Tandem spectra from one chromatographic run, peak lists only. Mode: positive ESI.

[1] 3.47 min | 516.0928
97.029 (114), 136.061 (999), 188.113 (132), 195.107 (150), 199.101 (114), 206.117 (145), 228.997 (114), 229.109 (145), 241.147 (154), 244.139 (114), 255.049 (136), 272.101 (128), 279.038 (114), 282.128 (150), 298.095 (409), 326.093 (176), 343.169 (119), 348.072 (185), 349.065 (128), 383.696 (172), 396.005 (132), 404.191 (150), 407.215 (189), 415.082 (150), 429.026 (123), 444.991 (136), 451.049 (132), 452.171 (154), 455.942 (163), 456.168 (141), 473.469 (119), 493.718 (132), 496.249 (185), 498.167 (123), 513.273 (132), 516.092 (563)

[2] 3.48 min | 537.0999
130.049 (113), 131.050 (46), 136.061 (999), 137.063 (54), 142.087 (82), 159.053 (32), 177.033 (118), 178.036 (30), 184.096 (63), 209.007 (29), 210.111 (30), 213.113 (34), 219.081 (36), 231.042 (38), 243.046 (36), 247.932 (30), 261.136 (83), 288.068 (54), 293.103 (72), 306.072 (49), 312.049 (49), 335.083 (80), 341.107 (38), 410.030 (93), 420.208 (34), 428.039 (309), 429.040 (51), 437.150 (174), 438.149 (47), 439.150 (44), 447.440 (31), 464.126 (117), 508.003 (581), 509.001 (50), 511.006 (32), 537.099 (636)

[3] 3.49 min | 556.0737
80.110 (57), 119.034 (55), 130.051 (44), 136.062 (702), 137.061 (83), 173.045 (49), 177.028 (75), 224.057 (52), 234.906 (55), 252.918 (52), 259.967 (76), 283.097 (74), 296.994 (44), 298.091 (74), 308.092 (44), 319.044 (44), 349.095 (50), 388.014 (45), 391.091 (45), 411.006 (55), 421.881 (48), 422.508 (46), 427.072 (44), 428.033 (79), 431.023 (74), 465.056 (79), 484.480 (61), 491.555 (175), 492.051 (44), 502.083 (97), 518.565 (50), 520.492 (46), 547.015 (61), 547.066 (48), 554.155 (48), 556.070 (999)

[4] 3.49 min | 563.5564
136.061 (999), 137.063 (70), 155.079 (45), 159.053 (64), 162.950 (52), 176.995 (59), 177.030 (99), 245.092 (58), 260.120 (50), 288.065 (87), 289.173 (54), 314.038 (108), 315.010 (42), 315.047 (64), 316.976 (50), 322.270 (49), 330.058 (112), 394.003 (75), 395.012 (44), 410.028 (74), 427.980 (65), 428.032 (200), 429.040 (49), 437.142 (87), 448.988 (43), 449.884 (43), 463.950 (87), 479.948 (43), 481.963 (63), 499.010 (54), 508.005 (150), 518.041 (49), 560.261 (48), 560.801 (49), 561.915 (53), 563.552 (185)

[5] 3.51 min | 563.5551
136.061 (999), 137.061 (83), 156.098 (62), 178.124 (83), 210.991 (73), 232.079 (77), 245.063 (62), 247.055 (71), 277.004 (64), 284.032 (122), 292.086 (112), 298.102 (93), 307.120 (66), 308.100 (67), 312.050 (114), 314.042 (164), 315.046 (201), 317.977 (73), 330.053 (98), 337.036 (64), 394.007 (83), 395.020 (179), 395.131 (69), 410.036 (79), 412.021 (75), 428.039 (577), 444.864 (66), 481.960 (108), 507.994 (135), 509.007 (89), 511.012 (64), 522.529 (81), 527.037 (64), 561.614 (75), 561.927 (66), 563.549 (364)

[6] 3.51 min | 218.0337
97.028 (238), 98.975 (438), 99.027 (295), 110.977 (409), 139.013 (190), 158.995 (999), 174.051 (200), 174.988 (381), 176.028 (200), 177.008 (390), 177.043 (209), 183.939 (171), 184.038 (162), 193.982 (352), 195.015 (457), 201.096 (257)

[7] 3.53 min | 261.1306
98.975 (184), 106.034 (58), 129.051 (43), 140.002 (43), 142.069 (45), 142.953 (134), 143.008 (49), 144.081 (50), 144.956 (87), 157.034 (49), 158.011 (85), 158.994 (177), 161.007 (50), 166.084 (47), 174.989 (56), 177.008 (332), 183.012 (45), 185.013 (39), 188.071 (219), 189.070 (41), 195.016 (130), 203.974 (54), 205.095 (41), 214.964 (41), 219.028 (56), 222.007 (80), 228.040 (74), 232.974 (433), 236.067 (43), 236.956 (41), 237.031 (45), 240.099 (114), 240.999 (52), 245.097 (109), 255.035 (43), 261.128 (999)

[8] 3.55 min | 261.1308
98.975 (190), 126.972 (55), 129.053 (67), 129.098 (57), 130.059 (55), 135.029 (55), 144.077 (74), 144.959 (51), 158.976 (46), 158.995 (249), 160.081 (61), 176.934 (57), 177.010 (164), 178.081 (48), 179.000 (70), 186.969 (59), 188.071 (171), 192.037 (63), 195.017 (84), 198.113 (61), 201.042 (67), 201.078 (59), 207.978 (53), 211.156 (61), 213.026 (48), 213.965 (51), 214.960 (91), 218.019 (59), 219.016 (63), 232.983 (103), 233.025 (57), 236.958 (61), 243.073 (57), 245.031 (76), 245.129 (116), 261.132 (999)

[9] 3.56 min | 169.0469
95.043 (55), 96.082 (47), 100.992 (241), 127.973 (49), 128.986 (85), 132.012 (88), 139.041 (77), 142.016 (82), 146.998 (192), 150.070 (82), 153.090 (60), 159.917 (63), 169.045 (999)

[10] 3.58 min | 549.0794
136.062 (495), 137.064 (95), 147.076 (122), 159.057 (80), 177.031 (122), 193.086 (122), 232.088 (119), 244.071 (105), 262.030 (88), 263.999 (88), 275.069 (93), 279.003 (93), 293.095 (110), 308.084 (97), 312.064 (90), 312.182 (100), 316.085 (90), 330.061 (132), 358.104 (85), 396.902 (93), 402.209 (83), 413.204 (105), 428.047 (188), 447.521 (78), 454.314 (78), 465.728 (88), 472.925 (83), 500.054 (122), 515.129 (88), 519.462 (110), 526.994 (144), 531.204 (83), 532.206 (90), 534.226 (85), 543.206 (93), 549.081 (999)

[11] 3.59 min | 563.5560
136.062 (999), 137.066 (53), 152.974 (53), 177.029 (58), 213.984 (65), 246.096 (60), 260.122 (79), 268.888 (82), 287.958 (61), 288.062 (55), 312.049 (128), 314.041 (197), 330.060 (142), 346.011 (57), 394.006 (99), 395.016 (166), 397.031 (80), 410.027 (89), 412.017 (94), 428.035 (391), 429.039 (68), 463.943 (91), 464.125 (78), 472.530 (110), 480.951 (53), 481.161 (60), 481.931 (53), 491.978 (53), 499.044 (54), 507.946 (60), 508.001 (647), 510.003 (63), 516.281 (70), 543.914 (83), 554.551 (56), 563.556 (882)

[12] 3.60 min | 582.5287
98.054 (107), 135.000 (92), 136.062 (657), 147.056 (333), 149.073 (208), 162.021 (128), 172.071 (89), 177.032 (266), 183.144 (101), 186.028 (89), 215.876 (95), 231.047 (89), 293.101 (119), 306.071 (110), 306.963 (119), 323.997 (104), 325.101 (788), 327.101 (104), 330.066 (89), 330.128 (98), 350.788 (89), 359.881 (98), 430.001 (260), 449.900 (101), 454.140 (250), 485.036 (104), 514.611 (113), 523.223 (95), 530.549 (116), 551.033 (125), 552.014 (128), 566.198 (140), 575.053 (113), 579.294 (119), 580.283 (113), 582.527 (999)

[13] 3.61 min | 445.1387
75.014 (99), 76.041 (122), 84.043 (90), 129.101 (97), 130.051 (141), 136.066 (109), 138.054 (86), 144.013 (113), 162.022 (919), 170.023 (109), 179.045 (132), 185.162 (160), 189.884 (71), 195.054 (88), 196.042 (138), 197.127 (86), 209.081 (67), 213.067 (915), 213.154 (130), 215.061 (115), 245.077 (113), 289.187 (73), 299.069 (120), 300.075 (109), 308.105 (107), 309.147 (73), 316.095 (699), 317.098 (145), 327.011 (80), 370.110 (134), 376.206 (90), 402.101 (67), 404.251 (75), 435.660 (67), 443.000 (109), 445.139 (999)

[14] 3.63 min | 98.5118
78.000 (395), 87.507 (197), 97.000 (274), 98.510 (999)

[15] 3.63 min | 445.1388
84.043 (89), 102.056 (70), 116.017 (128), 130.047 (110), 136.061 (164), 138.057 (179), 144.010 (278), 162.021 (810), 163.025 (77), 169.132 (108), 177.028 (121), 179.105 (62), 185.160 (76), 187.145 (70), 189.031 (87), 196.041 (138), 203.112 (77), 213.068 (565), 213.159 (91), 214.053 (66), 266.140 (68), 271.084 (83), 292.873 (74), 299.056 (147), 299.085 (68), 316.094 (923), 317.081 (123), 370.114 (234), 371.092 (68), 373.392 (64), 396.075 (62), 407.988 (79), 438.773 (62), 442.215 (89), 443.244 (134), 445.138 (999)

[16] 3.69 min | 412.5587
118.922 (70), 119.035 (81), 126.086 (50), 130.051 (135), 131.110 (50), 133.064 (72), 134.046 (56), 136.061 (999), 136.932 (68), 137.061 (82), 154.943 (95), 162.037 (118), 172.094 (50), 175.098 (65), 184.086 (50), 186.049 (118), 216.150 (74), 224.078 (74), 226.120 (59), 232.996 (52), 246.993 (54), 281.098 (366), 296.119 (63), 313.019 (65), 313.070 (57), 322.203 (52), 333.175 (61), 335.114 (57), 348.072 (147), 349.659 (86), 352.051 (57), 381.135 (54), 397.042 (52), 403.137 (54), 404.972 (72), 410.192 (59)

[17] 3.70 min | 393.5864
129.095 (28), 130.046 (41), 136.061 (999), 137.064 (55), 148.995 (27), 169.102 (26), 172.082 (56), 178.076 (59), 186.078 (51), 186.104 (27), 197.109 (31), 198.104 (23), 214.066 (34), 216.071 (28), 216.097 (33), 217.191 (24), 226.138 (26), 243.087 (135), 245.135 (24), 251.129 (23), 254.088 (29), 257.914 (23), 270.095 (25), 285.096 (35), 313.206 (24), 342.114 (27), 348.035 (35), 348.071 (404), 348.166 (23), 349.069 (60), 350.074 (30), 359.132 (107), 360.135 (31), 361.121 (28), 371.441 (28), 373.912 (23)

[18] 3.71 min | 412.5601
88.043 (40), 119.036 (62), 123.054 (39), 129.065 (51), 136.061 (999), 136.087 (38), 137.068 (109), 152.034 (39), 164.053 (39), 172.083 (44), 178.938 (61), 188.063 (38), 213.050 (38), 213.133 (37), 214.101 (58), 224.151 (38), 227.057 (35), 243.152 (37), 258.187 (40), 272.136 (40), 276.005 (38), 281.101 (57), 282.099 (40), 283.003 (44), 290.912 (42), 317.054 (85), 326.191 (41), 348.064 (211), 349.157 (70), 362.003 (37), 366.018 (44), 379.060 (46), 397.020 (224), 397.091 (51), 401.209 (37), 410.184 (74)

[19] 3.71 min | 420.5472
110.069 (160), 120.082 (276), 127.100 (112), 129.103 (245), 136.063 (999), 143.014 (123), 147.069 (112), 151.069 (109), 155.079 (109), 162.020 (140), 175.055 (116), 179.054 (181), 200.141 (102), 207.097 (102), 243.092 (184), 252.165 (106), 259.936 (116), 290.111 (136), 294.064 (109), 299.021 (174), 308.088 (170), 318.100 (106), 338.155 (116), 338.214 (130), 341.223 (106), 348.068 (436), 350.168 (112), 357.033 (201), 394.996 (157), 397.234 (126), 398.247 (106), 400.240 (109), 404.926 (136), 406.007 (119), 416.776 (106), 417.901 (136)

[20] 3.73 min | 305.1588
84.044 (34), 113.058 (31), 118.919 (28), 130.052 (33), 131.064 (39), 134.070 (62), 136.062 (81), 136.931 (28), 140.052 (31), 146.072 (110), 154.046 (30), 159.095 (39), 161.023 (36), 171.024 (29), 181.095 (55), 183.147 (28), 185.087 (27), 193.987 (26), 200.117 (215), 201.119 (34), 202.133 (45), 213.074 (26), 214.091 (26), 216.065 (42), 217.141 (111), 218.127 (72), 231.049 (38), 243.162 (42), 244.799 (31), 247.095 (36), 251.002 (38), 263.145 (57), 274.122 (28), 287.153 (72), 287.906 (29), 305.160 (999)

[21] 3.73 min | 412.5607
84.047 (30), 86.096 (28), 102.054 (38), 119.033 (41), 120.081 (27), 136.016 (26), 136.062 (999), 136.932 (79), 137.062 (126), 140.929 (30), 154.941 (30), 172.953 (25), 178.941 (30), 206.090 (25), 209.117 (24), 252.042 (32), 270.151 (27), 271.058 (33), 335.073 (36), 335.115 (35), 341.049 (49), 346.193 (40), 348.069 (280), 349.069 (38), 355.068 (28), 356.724 (26), 359.074 (46), 368.070 (28), 375.734 (25), 379.012 (49), 397.028 (176), 398.021 (44), 410.108 (28), 410.203 (31), 411.036 (28)

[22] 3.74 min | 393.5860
136.061 (999), 137.064 (49), 170.074 (23), 172.087 (25), 178.071 (21), 184.087 (28), 197.090 (42), 198.065 (41), 216.028 (34), 232.083 (59), 243.089 (126), 254.125 (23), 297.097 (28), 330.061 (34), 341.122 (79), 348.070 (373), 349.075 (31), 359.131 (59)

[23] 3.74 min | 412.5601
88.019 (38), 118.921 (44), 119.035 (108), 130.048 (106), 136.026 (52), 136.061 (999), 136.929 (77), 137.061 (92), 143.123 (37), 154.940 (74), 171.116 (40), 172.059 (46), 178.941 (52), 187.111 (46), 191.052 (55), 258.104 (42), 259.076 (44), 281.037 (48), 317.057 (53), 323.050 (36), 335.076 (37), 341.056 (46), 348.071 (302), 355.068 (40), 355.210 (41), 359.064 (52), 361.169 (36), 378.737 (36), 379.005 (92), 397.018 (131), 397.083 (37), 410.237 (49)

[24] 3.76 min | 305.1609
84.048 (31), 121.964 (35), 134.068 (57), 134.093 (27), 136.065 (32), 143.071 (27), 143.114 (26), 155.082 (25), 159.078 (25), 172.087 (74), 174.110 (26), 183.080 (30), 200.118 (356), 201.115 (60), 202.130 (71), 205.008 (24), 208.102 (30), 217.145 (85), 218.127 (99), 219.141 (62), 233.052 (46), 240.999 (30), 243.161 (45), 247.037 (25), 247.130 (31), 262.899 (26), 263.152 (101), 264.992 (29), 267.104 (35), 277.036 (27), 285.103 (25), 287.139 (37), 288.836 (27), 298.070 (26), 303.132 (25), 305.160 (999)

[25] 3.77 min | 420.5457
84.083 (85), 129.098 (151), 136.062 (999), 163.021 (85), 176.942 (88), 178.073 (97), 183.118 (102), 208.109 (148), 213.158 (91), 243.994 (120), 274.105 (111), 298.117 (97), 304.003 (88), 305.104 (80), 315.012 (125), 324.732 (83), 326.392 (100), 339.065 (100), 341.066 (102), 346.046 (88), 347.075 (80), 348.070 (438), 357.027 (94), 366.391 (88), 368.239 (85), 374.103 (88), 386.899 (97), 391.421 (108), 394.985 (102), 395.043 (122), 406.166 (85), 409.149 (85), 410.733 (94), 413.077 (97), 414.004 (91), 417.886 (100)

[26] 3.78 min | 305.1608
85.086 (121), 98.975 (121), 120.045 (104), 123.123 (125), 130.049 (199), 131.948 (108), 134.072 (112), 140.015 (121), 145.062 (190), 150.056 (134), 155.121 (112), 163.002 (121), 169.121 (138), 177.029 (104), 200.119 (813), 201.125 (316), 202.120 (151), 217.092 (156), 217.140 (173), 218.121 (117), 231.045 (130), 233.288 (160), 236.073 (151), 241.200 (151), 244.098 (160), 257.097 (121), 264.987 (156), 273.196 (177), 278.050 (138), 287.193 (112), 289.192 (117), 294.058 (104), 303.112 (112), 305.159 (999)

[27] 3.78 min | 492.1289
76.021 (122), 116.017 (69), 129.103 (145), 130.084 (69), 136.062 (167), 139.004 (72), 142.040 (59), 143.073 (56), 144.009 (93), 157.011 (179), 162.021 (441), 162.098 (78), 166.061 (83), 170.028 (133), 179.048 (872), 180.057 (84), 181.044 (60), 185.043 (388), 187.053 (108), 215.059 (60), 233.060 (149), 245.063 (102), 290.076 (105), 291.072 (77), 308.093 (779), 309.097 (65), 363.089 (425), 399.176 (63), 417.093 (210), 425.057 (56), 439.097 (66), 440.025 (56), 489.283 (58), 489.430 (60), 490.183 (72), 492.130 (999)

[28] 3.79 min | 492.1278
76.021 (110), 110.074 (52), 130.048 (65), 134.064 (46), 136.063 (71), 139.001 (40), 144.012 (124), 145.063 (41), 157.011 (108), 162.023 (158), 163.025 (39), 170.029 (45), 179.048 (973), 185.042 (224), 227.048 (43), 233.061 (173), 245.062 (88), 246.060 (40), 291.057 (70), 297.165 (40), 308.090 (916), 309.097 (55), 310.089 (42), 343.056 (43), 363.089 (642), 364.085 (83), 365.084 (51), 371.058 (55), 385.223 (43), 417.094 (236), 440.967 (43), 451.006 (55), 479.568 (47), 488.890 (43), 489.776 (44), 492.128 (999)

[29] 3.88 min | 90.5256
78.000 (311), 82.995 (104), 87.004 (999)

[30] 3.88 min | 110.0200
78.000 (483), 87.004 (999), 96.006 (445), 97.100 (76), 98.022 (177), 99.013 (378), 100.031 (115), 110.020 (81)

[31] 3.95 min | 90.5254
77.998 (535), 79.018 (75), 82.995 (78), 86.015 (83), 87.004 (999), 88.005 (70)

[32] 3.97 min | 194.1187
89.059 (100), 110.975 (86), 130.967 (154), 135.001 (79), 135.039 (118), 142.018 (86), 149.012 (57), 152.955 (61), 153.086 (61), 167.030 (172), 171.982 (107), 175.059 (147), 180.914 (50), 194.118 (999)

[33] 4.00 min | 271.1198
76.022 (60), 84.042 (44), 98.975 (39), 116.018 (32), 120.078 (58), 130.051 (45), 132.055 (39), 136.088 (38), 137.083 (54), 144.011 (74), 147.068 (38), 148.075 (74), 154.979 (39), 162.023 (228), 162.124 (35), 163.100 (92), 176.085 (36), 176.104 (60), 179.045 (120), 180.048 (66), 187.054 (31), 188.099 (35), 189.109 (35), 191.130 (45), 192.137 (204), 193.927 (35), 204.045 (36), 212.059 (57), 216.137 (219), 217.135 (57), 226.005 (50), 234.148 (999), 235.151 (178), 238.837 (50), 246.113 (42), 246.897 (42)

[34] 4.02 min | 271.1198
76.020 (141), 84.048 (198), 97.061 (95), 120.079 (64), 130.053 (120), 130.084 (106), 138.962 (71), 147.055 (78), 148.077 (205), 149.057 (74), 150.091 (78), 152.975 (120), 162.023 (88), 162.082 (88), 166.052 (74), 166.981 (85), 172.012 (92), 174.002 (78), 176.109 (64), 179.049 (265), 186.044 (148), 186.082 (95), 187.072 (81), 192.140 (258), 206.118 (71), 210.138 (102), 225.078 (106), 234.148 (999), 235.147 (141), 237.021 (113), 237.153 (106), 245.064 (81), 247.004 (85), 247.044 (124), 247.990 (64), 248.072 (88)

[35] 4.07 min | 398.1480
76.023 (201), 77.006 (117), 93.071 (117), 129.066 (133), 129.103 (145), 130.050 (125), 131.048 (145), 149.096 (121), 161.021 (129), 162.021 (250), 163.109 (254), 177.031 (503), 179.047 (290), 185.011 (113), 189.082 (121), 190.022 (141), 201.126 (149), 233.109 (137), 236.100 (141), 253.085 (121), 263.061 (129), 282.106 (185), 283.075 (117), 307.101 (193), 308.088 (443), 309.041 (121), 325.130 (157), 339.953 (169), 341.155 (169), 361.042 (141), 389.154 (330), 390.133 (177), 396.195 (189), 398.148 (999)

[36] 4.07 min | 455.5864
129.101 (685), 153.086 (471), 162.020 (514), 184.035 (428), 252.141 (514), 267.051 (542), 287.174 (500), 290.081 (471), 297.155 (428), 332.164 (685), 337.182 (514), 340.192 (999), 340.939 (471), 343.237 (514), 344.788 (657), 353.004 (471), 366.241 (600), 390.170 (485), 409.178 (514), 411.900 (771), 446.530 (557), 450.260 (500), 453.015 (557), 453.226 (885), 453.722 (842), 453.875 (471)

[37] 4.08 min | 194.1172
89.061 (141), 119.015 (90), 121.081 (85), 135.017 (90), 135.044 (431), 135.107 (115), 136.050 (120), 152.961 (60), 154.977 (81), 163.033 (55), 170.987 (111), 171.125 (64), 171.997 (137), 175.070 (107), 175.997 (111), 177.009 (166), 177.093 (98), 194.114 (999)

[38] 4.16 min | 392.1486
76.021 (177), 120.073 (64), 129.103 (138), 130.053 (112), 136.059 (80), 136.075 (68), 141.074 (80), 142.031 (102), 145.062 (60), 154.085 (60), 158.114 (62), 160.078 (572), 161.083 (164), 162.022 (429), 170.029 (92), 179.050 (379), 187.053 (60), 188.073 (672), 189.079 (104), 199.057 (74), 215.051 (72), 216.037 (84), 230.128 (64), 233.060 (183), 245.096 (477), 263.104 (343), 290.067 (82), 293.069 (64), 308.084 (170), 309.111 (70), 317.119 (144), 326.114 (70), 375.129 (82), 385.700 (68), 389.948 (80), 392.149 (999)

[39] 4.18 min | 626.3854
129.103 (297), 136.062 (36), 139.085 (50), 145.061 (29), 157.092 (37), 169.133 (128), 185.049 (34), 186.124 (229), 187.127 (41), 191.040 (29), 197.133 (54), 213.128 (30), 281.160 (33), 282.125 (44), 302.894 (31), 328.226 (192), 329.223 (38), 341.148 (29), 388.457 (34), 392.173 (34), 396.224 (97), 426.775 (41), 440.066 (29), 464.227 (29), 496.296 (32), 513.348 (41), 539.623 (32), 573.786 (30), 578.232 (34), 593.479 (32), 609.401 (36), 624.325 (76), 624.382 (32), 624.574 (31), 624.880 (42), 626.388 (999)

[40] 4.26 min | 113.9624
90.950 (125), 99.012 (92), 100.943 (252), 110.963 (50), 113.963 (999)

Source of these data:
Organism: Mus musculus
Instrument: maXis
Health: autism spectrum disorder model
Project: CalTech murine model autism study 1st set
